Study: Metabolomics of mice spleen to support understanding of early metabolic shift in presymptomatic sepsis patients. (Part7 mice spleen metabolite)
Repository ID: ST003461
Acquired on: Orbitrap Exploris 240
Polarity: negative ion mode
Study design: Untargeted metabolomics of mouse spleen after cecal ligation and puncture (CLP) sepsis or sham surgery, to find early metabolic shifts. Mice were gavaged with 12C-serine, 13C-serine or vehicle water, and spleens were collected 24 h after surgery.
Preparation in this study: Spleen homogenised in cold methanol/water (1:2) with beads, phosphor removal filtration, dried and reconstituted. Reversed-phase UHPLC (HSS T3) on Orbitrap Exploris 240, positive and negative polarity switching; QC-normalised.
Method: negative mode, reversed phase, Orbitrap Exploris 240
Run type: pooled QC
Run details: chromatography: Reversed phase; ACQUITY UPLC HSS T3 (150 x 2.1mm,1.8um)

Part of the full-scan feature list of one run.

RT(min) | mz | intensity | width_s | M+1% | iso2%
5.96 | 343.149 | 1.3e5 | 3 | - | -
5.96 | 328.073 | 1.3e5 | 3 | - | -
5.96 | 357.025 | 1.3e5 | 3 | - | -
5.96 | 307.856 | 1.1e5 | 11 | - | -
5.96 | 475.011 | 9.6e4 | 3 | - | -
5.96 | 372.083 | 8.2e4 | 3 | - | -
5.96 | 370.084 | 7.0e4 | 3 | - | -
5.96 | 727.343 | 6.9e4 | 4 | 66 | -
5.96 | 481.144 | 5.5e4 | 3 | - | -
5.97 | 538.165 | 1.6e5 | 3 | - | -
5.97 | 322.154 | 1.5e5 | 3 | - | -
5.97 | 287.125 | 8.7e4 | 3 | - | -
5.97 | 405.144 | 8.2e4 | 3 | - | -
5.97 | 332.183 | 8.1e4 | 4 | - | -
5.97 | 355.199 | 5.9e4 | 3 | - | -
5.98 | 241.119 | 5.2e5 | 3 | - | -
5.98 | 332.146 | 3.6e5 | 3 | - | -
5.98 | 542.205 | 1.6e5 | 3 | - | -
5.98 | 323.125 | 1.6e5 | 3 | - | -
5.98 | 380.194 | 1.5e5 | 3 | - | -
5.98 | 348.018 | 1.4e5 | 3 | - | -
5.98 | 328.188 | 1.4e5 | 3 | - | -
5.98 | 359.055 | 1.2e5 | 3 | - | -
5.98 | 334.189 | 9.8e4 | 3 | - | -
5.98 | 314.135 | 7.7e4 | 3 | - | -
5.98 | 128.035 | 6.9e4 | 3 | - | -
5.98 | 342.052 | 6.2e4 | 3 | - | -
5.98 | 356.183 | 5.6e4 | 7 | - | -
5.99 | 358.047 | 2.7e5 | 3 | - | -
5.99 | 313.049 | 2.3e5 | 3 | - | -
5.99 | 281.112 | 2.0e5 | 3 | - | -
5.99 | 444.196 | 1.8e5 | 3 | 15 | -
5.99 | 481.242 | 1.7e5 | 3 | 27 | -
5.99 | 349.026 | 1.7e5 | 3 | - | -
5.99 | 408.178 | 1.3e5 | 3 | - | -
5.99 | 663.265 | 1.1e5 | 3 | - | -
5.99 | 354.052 | 7.0e4 | 3 | - | -
5.99 | 582.290 | 6.4e4 | 3 | - | -
5.99 | 413.204 | 6.2e4 | 3 | - | -
5.99 | 500.284 | 5.5e4 | 2 | - | -
6.00 | 721.307 | 1.4e5 | 3 | - | -
6.00 | 350.172 | 1.0e5 | 3 | - | -
6.00 | 643.379 | 9.2e4 | 3 | - | -
6.00 | 376.057 | 8.5e4 | 3 | - | -
6.00 | 267.111 | 6.1e4 | 2 | - | -
6.00 | 868.914 | 6.0e4 | 3 | - | -
6.01 | 267.081 | 3.7e5 | 3 | - | -
6.01 | 335.011 | 1.4e5 | 3 | - | -
6.01 | 288.157 | 1.3e5 | 3 | - | -
6.01 | 505.252 | 9.7e4 | 3 | - | -
6.01 | 393.190 | 6.8e4 | 2 | - | -
6.02 | 344.031 | 2.9e5 | 3 | - | -
6.02 | 414.186 | 2.7e5 | 3 | 18 | -
6.02 | 345.039 | 2.7e5 | 3 | - | -
6.02 | 875.427 | 2.4e5 | 3 | 49 | -
6.02 | 267.096 | 2.0e5 | 3 | - | -
6.02 | 210.077 | 1.9e5 | 3 | - | -
6.02 | 336.170 | 1.5e5 | 3 | - | -
6.02 | 334.003 | 1.4e5 | 3 | - | -
6.02 | 299.034 | 1.4e5 | 3 | - | -
6.02 | 343.995 | 1.2e5 | 18 | - | -
6.02 | 399.111 | 1.2e5 | 2 | - | -
6.02 | 183.114 | 1.1e5 | 3 | - | -
6.02 | 546.315 | 1.1e5 | 2 | - | -
6.02 | 340.037 | 1.0e5 | 3 | - | -
6.02 | 513.220 | 7.9e4 | 3 | - | -
6.02 | 338.149 | 7.0e4 | 3 | - | -
6.02 | 363.188 | 6.7e4 | 3 | - | -
6.02 | 413.027 | 6.3e4 | 3 | - | -
6.03 | 343.199 | 2.5e5 | 3 | - | -
6.03 | 291.102 | 1.0e5 | 3 | - | -
6.03 | 457.192 | 1.0e5 | 3 | - | -
6.03 | 335.136 | 7.1e4 | 3 | - | -
6.05 | 464.265 | 3.9e5 | 3 | 23 | 28
6.05 | 491.284 | 2.0e5 | 3 | - | -
6.05 | 474.294 | 1.9e5 | 3 | - | -
6.05 | 542.281 | 1.8e5 | 3 | 29 | -
6.05 | 240.135 | 1.4e5 | 3 | - | -
6.05 | 428.288 | 1.2e5 | 3 | 29 | -
6.05 | 308.138 | 1.1e5 | 3 | - | -
6.05 | 534.297 | 1.1e5 | 3 | - | -
6.05 | 422.118 | 7.4e4 | 3 | - | -
6.06 | 332.014 | 5.1e5 | 3 | - | -
6.06 | 321.985 | 4.4e5 | 3 | - | -
6.06 | 594.760 | 3.1e5 | 3 | 55 | -
6.06 | 520.112 | 2.5e5 | 3 | 28 | -
6.06 | 322.993 | 1.8e5 | 3 | - | -
6.06 | 639.348 | 1.6e5 | 3 | - | -
6.06 | 287.016 | 1.5e5 | 3 | - | -
6.06 | 357.961 | 1.4e5 | 4 | - | -
6.06 | 323.982 | 1.4e5 | 3 | - | -
6.06 | 461.244 | 1.0e5 | 3 | - | -
6.06 | 269.073 | 1.0e5 | 3 | - | -
6.06 | 359.958 | 9.7e4 | 3 | - | -
6.06 | 648.855 | 9.7e4 | 3 | - | -
6.06 | 328.019 | 9.2e4 | 3 | - | -
6.06 | 333.021 | 9.0e4 | 3 | - | -
6.06 | 357.214 | 8.1e4 | 3 | - | -
6.06 | 324.990 | 7.3e4 | 2 | - | -
6.06 | 371.230 | 7.2e4 | 3 | - | -
6.06 | 373.173 | 6.1e4 | 3 | - | -
6.06 | 432.946 | 5.9e4 | 3 | - | -
6.06 | 271.070 | 5.7e4 | 3 | - | -
6.06 | 296.092 | 5.6e4 | 3 | - | -
6.07 | 365.097 | 4.8e5 | 3 | - | -
6.07 | 350.021 | 4.6e5 | 3 | - | -
6.07 | 538.119 | 2.8e5 | 3 | - | -
6.07 | 339.992 | 2.4e5 | 3 | - | -
6.07 | 351.029 | 2.4e5 | 3 | - | -
6.07 | 348.160 | 1.9e5 | 3 | - | -
6.07 | 556.126 | 1.7e5 | 3 | - | -
6.07 | 341.000 | 1.4e5 | 3 | - | -
6.07 | 574.096 | 1.3e5 | 3 | - | -
6.07 | 948.022 | 1.3e5 | 2 | 66 | -
6.07 | 129.056 | 1.2e5 | 4 | - | -
6.07 | 680.878 | 1.2e5 | 3 | - | -
6.07 | 375.968 | 1.2e5 | 3 | - | -
6.07 | 376.976 | 9.2e4 | 3 | - | -
6.07 | 254.114 | 9.0e4 | 3 | - | -
6.07 | 334.144 | 7.6e4 | 2 | - | -
6.07 | 419.016 | 7.5e4 | 3 | - | -
6.07 | 462.151 | 7.5e4 | 3 | - | -
6.07 | 353.029 | 7.3e4 | 3 | - | -
6.07 | 407.143 | 7.1e4 | 3 | - | -
6.07 | 329.183 | 6.8e4 | 4 | - | -
6.07 | 378.973 | 5.8e4 | 3 | - | -
6.07 | 277.100 | 5.7e4 | 3 | - | -
6.08 | 581.256 | 1.8e5 | 3 | - | -
6.08 | 692.362 | 1.5e5 | 3 | 57 | -
6.08 | 344.183 | 1.0e5 | 3 | - | -
6.08 | 341.989 | 8.9e4 | 3 | - | -
6.08 | 411.225 | 8.1e4 | 4 | - | -
6.08 | 514.213 | 7.6e4 | 3 | - | -
6.08 | 521.182 | 6.8e4 | 3 | - | -
6.08 | 750.428 | 6.8e4 | 3 | - | -
6.08 | 436.197 | 6.8e4 | 3 | - | -
6.08 | 377.966 | 6.6e4 | 3 | - | -
6.09 | 392.108 | 2.6e5 | 3 | - | -
6.09 | 423.037 | 2.4e5 | 2 | - | -
6.09 | 741.358 | 2.2e5 | 3 | 41 | -
6.09 | 378.040 | 1.8e5 | 3 | - | -
6.09 | 582.317 | 1.2e5 | 3 | 30 | 28
6.09 | 171.012 | 1.1e5 | 7 | - | -
6.09 | 346.102 | 9.6e4 | 2 | - | -
6.09 | 443.177 | 9.3e4 | 3 | - | -
6.09 | 369.214 | 6.8e4 | 3 | - | -
6.09 | 258.146 | 6.1e4 | 5 | - | -
6.10 | 316.188 | 2.0e5 | 3 | - | -
6.10 | 272.162 | 1.9e5 | 5 | - | -
6.10 | 582.290 | 1.6e5 | 3 | - | -
6.10 | 302.172 | 1.2e5 | 3 | - | -
6.10 | 445.054 | 1.2e5 | 3 | - | -
6.10 | 304.134 | 8.7e4 | 3 | - | -
6.10 | 428.251 | 8.2e4 | 3 | - | -
6.10 | 564.308 | 7.8e4 | 4 | - | -
6.10 | 277.066 | 5.5e4 | 3 | - | -
6.11 | 366.180 | 3.3e5 | 3 | - | -
6.11 | 393.199 | 2.3e5 | 3 | - | -
6.11 | 465.098 | 2.2e5 | 3 | - | -
6.11 | 364.049 | 2.1e5 | 6 | 18 | -
6.11 | 475.126 | 2.0e5 | 3 | - | -
6.11 | 560.367 | 1.5e5 | 2 | - | -
6.11 | 433.210 | 1.5e5 | 3 | - | -
6.11 | 455.069 | 1.3e5 | 3 | - | -
6.11 | 368.177 | 1.2e5 | 3 | - | -
6.11 | 430.129 | 1.1e5 | 3 | - | -
6.11 | 356.200 | 1.0e5 | 3 | - | -
6.11 | 437.053 | 9.9e4 | 3 | - | -
6.11 | 429.120 | 8.5e4 | 3 | - | -
6.11 | 389.187 | 7.8e4 | 3 | - | -
6.11 | 457.065 | 7.6e4 | 3 | - | -
6.11 | 354.021 | 6.6e4 | 3 | - | -
6.11 | 458.073 | 6.3e4 | 3 | - | -
6.12 | 357.251 | 3.6e5 | 3 | 24 | -
6.12 | 259.130 | 2.7e5 | 3 | - | -
6.12 | 321.018 | 5.7e4 | 3 | - | -
6.13 | 375.121 | 4.8e5 | 3 | - | -
6.13 | 396.022 | 4.1e5 | 3 | - | -
6.13 | 288.157 | 2.6e5 | 5 | 12 | -
6.13 | 320.162 | 1.8e5 | 3 | - | -
6.13 | 308.125 | 1.6e5 | 3 | - | -
6.13 | 524.267 | 1.4e5 | 3 | - | -
6.13 | 463.259 | 1.1e5 | 5 | - | -
6.13 | 315.117 | 1.0e5 | 5 | - | -
6.13 | 385.993 | 1.0e5 | 2 | - | -
6.13 | 698.313 | 6.4e4 | 3 | - | -
6.14 | 405.026 | 4.7e5 | 3 | 20 | -
6.14 | 358.198 | 3.9e5 | 3 | - | -
6.14 | 274.120 | 3.7e5 | 3 | - | -
6.14 | 394.998 | 2.0e5 | 3 | - | -
6.14 | 394.199 | 1.6e5 | 5 | - | -
6.14 | 385.977 | 1.0e5 | 3 | - | -
6.14 | 591.315 | 8.1e4 | 2 | - | -
6.14 | 471.208 | 7.5e4 | 3 | - | -
6.14 | 156.103 | 6.5e4 | 5 | - | -
6.16 | 350.172 | 5.4e5 | 3 | 18 | -
6.16 | 464.165 | 4.2e5 | 3 | - | -
6.16 | 386.149 | 4.1e5 | 3 | 13 | -
6.16 | 360.029 | 4.1e5 | 3 | - | -
6.16 | 348.005 | 3.7e5 | 3 | - | -
6.16 | 629.316 | 3.6e5 | 3 | 20 | -
6.16 | 374.097 | 3.5e5 | 3 | - | -
6.16 | 349.013 | 3.3e5 | 3 | 16 | -
6.16 | 328.092 | 3.3e5 | 3 | 13 | -
6.16 | 245.114 | 2.7e5 | 3 | - | -
6.16 | 376.188 | 2.7e5 | 7 | - | -
6.16 | 286.177 | 2.5e5 | 5 | - | -
6.16 | 396.178 | 2.3e5 | 3 | - | -
6.16 | 416.194 | 1.8e5 | 3 | - | -
6.16 | 563.111 | 1.7e5 | 3 | - | -
6.16 | 378.167 | 1.7e5 | 2 | - | -
6.16 | 370.084 | 1.6e5 | 4 | - | -
6.16 | 457.304 | 1.5e5 | 3 | - | -
6.16 | 413.168 | 1.5e5 | 3 | - | -
6.16 | 431.288 | 1.5e5 | 3 | - | -
6.16 | 589.185 | 1.3e5 | 3 | - | -
6.16 | 414.186 | 1.3e5 | 3 | - | -
6.16 | 271.070 | 1.3e5 | 3 | - | -
6.16 | 338.984 | 1.2e5 | 3 | - | -
6.16 | 394.011 | 1.1e5 | 3 | - | -
6.16 | 350.000 | 1.1e5 | 3 | - | -
6.16 | 365.160 | 1.0e5 | 4 | - | -
6.16 | 265.133 | 9.1e4 | 3 | - | -
6.16 | 387.225 | 7.8e4 | 2 | - | -
6.16 | 312.193 | 7.8e4 | 3 | - | -
6.16 | 336.169 | 7.5e4 | 3 | - | -
6.16 | 443.176 | 7.5e4 | 3 | - | -
6.16 | 318.147 | 6.3e4 | 3 | - | -
6.16 | 205.035 | 5.9e4 | 3 | - | -
6.17 | 374.078 | 4.4e5 | 6 | 26 | -
6.17 | 346.209 | 3.6e5 | 3 | - | -
6.17 | 371.230 | 2.6e5 | 3 | - | -
6.17 | 300.204 | 2.3e5 | 3 | - | -
6.17 | 343.149 | 1.9e5 | 3 | - | -
6.17 | 385.257 | 1.9e5 | 3 | - | -
6.17 | 329.081 | 1.7e5 | 3 | - | -
6.17 | 366.215 | 1.2e5 | 3 | - | -
6.17 | 407.207 | 1.2e5 | 3 | - | -
6.17 | 324.133 | 1.2e5 | 4 | - | -
6.17 | 485.223 | 1.1e5 | 3 | - | -
6.17 | 319.052 | 1.0e5 | 5 | - | -
6.17 | 558.236 | 1.0e5 | 2 | - | -
6.17 | 297.143 | 9.6e4 | 3 | - | -
6.17 | 230.153 | 9.4e4 | 3 | - | -
6.17 | 145.051 | 9.1e4 | 4 | - | -
6.17 | 366.046 | 6.7e4 | 8 | - | -
6.18 | 453.226 | 2.1e5 | 2 | - | -
6.18 | 713.376 | 2.0e5 | 3 | - | -
6.18 | 402.150 | 1.3e5 | 3 | - | -
6.18 | 403.184 | 1.2e5 | 3 | - | -
6.18 | 782.406 | 9.9e4 | 3 | 45 | -
6.18 | 573.753 | 9.5e4 | 3 | - | -
6.18 | 814.423 | 8.3e4 | 3 | - | -
6.18 | 669.337 | 8.2e4 | 3 | - | -
6.18 | 356.183 | 5.6e4 | 4 | - | -
6.19 | 148.044 | 4.2e5 | 3 | - | -
6.19 | 142.051 | 4.1e5 | 3 | - | -
6.19 | 381.116 | 3.4e5 | 2 | - | -
6.19 | 465.272 | 2.5e5 | 3 | - | -
6.19 | 495.283 | 1.6e5 | 2 | - | -
6.19 | 525.088 | 1.6e5 | 2 | - | -
6.19 | 849.448 | 1.4e5 | 3 | 67 | -
6.19 | 330.983 | 1.0e5 | 3 | - | -
6.19 | 336.157 | 9.7e4 | 3 | - | -
6.19 | 304.047 | 6.9e4 | 3 | - | -
6.20 | 554.147 | 5.1e5 | 2 | - | -
6.20 | 471.225 | 4.4e5 | 3 | - | -
6.20 | 590.124 | 3.4e5 | 3 | - | -
6.20 | 335.034 | 3.2e5 | 3 | - | -
6.20 | 370.002 | 3.2e5 | 3 | - | -
6.20 | 365.044 | 2.8e5 | 3 | - | -
6.20 | 333.107 | 2.2e5 | 3 | - | -
6.20 | 117.056 | 2.1e5 | 3 | - | -
6.20 | 620.135 | 2.0e5 | 3 | 44 | -
6.20 | 303.096 | 1.9e5 | 3 | - | -
6.20 | 325.005 | 1.6e5 | 3 | - | -
6.20 | 359.974 | 1.6e5 | 3 | - | -
6.20 | 389.984 | 1.5e5 | 3 | - | -
6.20 | 524.137 | 1.4e5 | 3 | - | -
6.20 | 360.981 | 1.3e5 | 3 | - | -
6.20 | 432.153 | 1.3e5 | 3 | - | -
6.20 | 376.037 | 1.2e5 | 3 | - | -
6.20 | 371.999 | 1.1e5 | 3 | - | -
6.20 | 390.992 | 1.0e5 | 3 | - | -
6.20 | 746.421 | 1.0e5 | 2 | - | -
6.20 | 112.988 | 1.0e5 | 10 | - | -
6.20 | 494.274 | 1.0e5 | 3 | - | -
6.20 | 523.219 | 9.7e4 | 4 | - | -
6.20 | 360.042 | 9.1e4 | 3 | - | -
6.20 | 349.102 | 9.0e4 | 3 | - | -
6.20 | 480.964 | 8.9e4 | 3 | - | -
6.20 | 337.034 | 8.5e4 | 3 | - | -
6.20 | 538.235 | 8.0e4 | 3 | 74 | -
6.20 | 433.032 | 7.9e4 | 3 | - | -
6.20 | 362.978 | 7.8e4 | 3 | - | -
6.20 | 334.026 | 7.3e4 | 3 | - | -
6.20 | 371.084 | 6.7e4 | 3 | - | -
6.20 | 400.013 | 6.6e4 | 3 | - | -
6.20 | 236.106 | 6.4e4 | 3 | - | -
6.20 | 730.359 | 5.7e4 | 3 | - | -
6.20 | 401.094 | 5.7e4 | 3 | - | -
6.20 | 403.021 | 5.7e4 | 3 | - | -
6.21 | 399.189 | 4.4e5 | 3 | 18 | -
6.21 | 538.289 | 4.1e5 | 3 | - | -
6.21 | 354.007 | 3.9e5 | 3 | - | -
6.21 | 259.130 | 2.2e5 | 3 | - | -
6.21 | 436.197 | 1.9e5 | 3 | - | -
6.21 | 355.015 | 1.8e5 | 3 | 18 | -
6.21 | 508.278 | 1.7e5 | 3 | - | -
6.21 | 484.197 | 1.4e5 | 3 | - | -
6.21 | 562.213 | 1.2e5 | 2 | - | -
6.21 | 356.004 | 1.1e5 | 3 | - | -
6.21 | 391.981 | 1.0e5 | 3 | - | -
6.21 | 568.299 | 1.0e5 | 3 | - | -
6.21 | 511.217 | 8.8e4 | 3 | - | -
6.21 | 367.044 | 7.9e4 | 3 | - | -
6.21 | 400.220 | 7.6e4 | 3 | - | -
6.21 | 542.283 | 7.2e4 | 3 | - | -
6.21 | 378.036 | 5.7e4 | 3 | - | -
6.22 | 129.056 | 3.4e5 | 3 | - | -
6.22 | 392.183 | 3.1e5 | 3 | - | -
6.22 | 386.154 | 2.6e5 | 3 | - | -
6.22 | 316.152 | 2.3e5 | 5 | - | -
6.22 | 514.214 | 1.5e5 | 3 | - | -
6.22 | 747.369 | 1.3e5 | 3 | - | -
6.22 | 380.146 | 1.2e5 | 3 | - | -
6.22 | 338.149 | 1.0e5 | 6 | - | -
6.22 | 308.139 | 7.5e4 | 3 | - | -
6.22 | 601.768 | 6.8e4 | 3 | - | -
6.23 | 501.218 | 3.2e5 | 3 | 20 | -
6.23 | 423.202 | 1.9e5 | 3 | 23 | 35
6.23 | 416.165 | 1.7e5 | 5 | 17 | -
6.23 | 302.172 | 1.3e5 | 3 | - | -
6.23 | 330.167 | 1.2e5 | 3 | - | -
6.23 | 450.221 | 1.1e5 | 3 | - | -
6.23 | 387.225 | 8.6e4 | 2 | - | -
6.23 | 450.150 | 6.5e4 | 5 | - | -
6.23 | 219.845 | 5.6e4 | 5 | - | -
6.24 | 790.390 | 4.1e5 | 4 | 48 | 10
6.24 | 135.902 | 3.3e5 | 6 | - | -
6.24 | 331.141 | 1.4e5 | 3 | - | -
6.24 | 373.209 | 9.4e4 | 3 | - | -
6.24 | 127.870 | 7.7e4 | 5 | - | -
6.24 | 372.133 | 6.5e4 | 3 | - | -
6.25 | 225.897 | 3.5e5 | 6 | - | -
6.25 | 444.196 | 2.5e5 | 3 | 19 | -
6.25 | 366.180 | 2.4e5 | 3 | - | -
6.25 | 406.050 | 1.6e5 | 3 | 21 | -
6.25 | 322.141 | 1.5e5 | 3 | - | -
6.25 | 498.341 | 1.3e5 | 3 | - | -
6.25 | 312.193 | 1.2e5 | 2 | - | -
6.25 | 389.183 | 1.0e5 | 3 | 30 | -
6.25 | 392.031 | 9.9e4 | 3 | - | -
6.25 | 275.104 | 8.9e4 | 3 | - | -
6.25 | 396.022 | 8.6e4 | 3 | - | -
6.25 | 387.189 | 8.5e4 | 3 | - | -
6.25 | 375.120 | 8.2e4 | 3 | - | -
6.25 | 368.177 | 8.2e4 | 3 | - | -
6.25 | 391.199 | 8.1e4 | 3 | - | -
6.25 | 376.209 | 7.8e4 | 3 | - | -
6.25 | 553.300 | 6.9e4 | 5 | 30 | -
6.26 | 341.183 | 2.1e5 | 4 | 15 | -
6.26 | 805.925 | 1.6e5 | 3 | 102 | -
6.26 | 814.350 | 1.3e5 | 3 | - | -
6.26 | 315.096 | 8.9e4 | 3 | - | -
6.26 | 347.033 | 7.2e4 | 3 | - | -
6.28 | 538.300 | 4.4e5 | 3 | 31 | -
6.28 | 458.299 | 1.5e5 | 3 | - | -
6.28 | 525.268 | 1.5e5 | 3 | 25 | -
6.28 | 463.220 | 8.2e4 | 3 | - | -
6.28 | 429.236 | 7.6e4 | 3 | - | -
6.29 | 164.072 | 1.9e5 | 3 | - | -
6.29 | 301.081 | 1.7e5 | 3 | - | -
6.29 | 414.185 | 1.4e5 | 4 | - | -
6.29 | 378.015 | 1.1e5 | 3 | - | -
6.29 | 379.023 | 9.8e4 | 5 | - | -
6.29 | 605.295 | 9.5e4 | 4 | - | -
6.29 | 513.341 | 8.2e4 | 3 | - | -
6.29 | 672.364 | 7.9e4 | 3 | - | -
6.30 | 344.219 | 4.6e5 | 3 | - | -
6.30 | 358.198 | 2.7e5 | 3 | - | -
6.30 | 311.943 | 2.5e5 | 3 | - | -
6.30 | 372.214 | 2.0e5 | 3 | - | -
6.30 | 298.177 | 1.1e5 | 7 | - | -
6.30 | 332.165 | 8.1e4 | 3 | - | -
6.31 | 300.193 | 3.8e5 | 4 | 15 | -
6.31 | 428.288 | 1.2e5 | 2 | - | -
6.31 | 146.961 | 9.4e4 | 93 | - | -
6.31 | 336.170 | 9.1e4 | 9 | - | -
6.31 | 450.095 | 7.7e4 | 3 | - | -
6.31 | 561.246 | 6.7e4 | 5 | - | -
6.32 | 530.356 | 5.2e5 | 3 | 22 | -
6.32 | 230.153 | 4.3e5 | 3 | - | -
6.32 | 481.301 | 4.1e5 | 2 | - | -
6.32 | 354.021 | 4.1e5 | 4 | - | -
6.32 | 512.231 | 3.5e5 | 3 | - | -
6.32 | 185.166 | 3.3e5 | 3 | - | -
6.32 | 356.017 | 3.1e5 | 4 | - | -
6.32 | 370.084 | 3.1e5 | 3 | 20 | 72
6.32 | 355.028 | 2.8e5 | 3 | 16 | 55
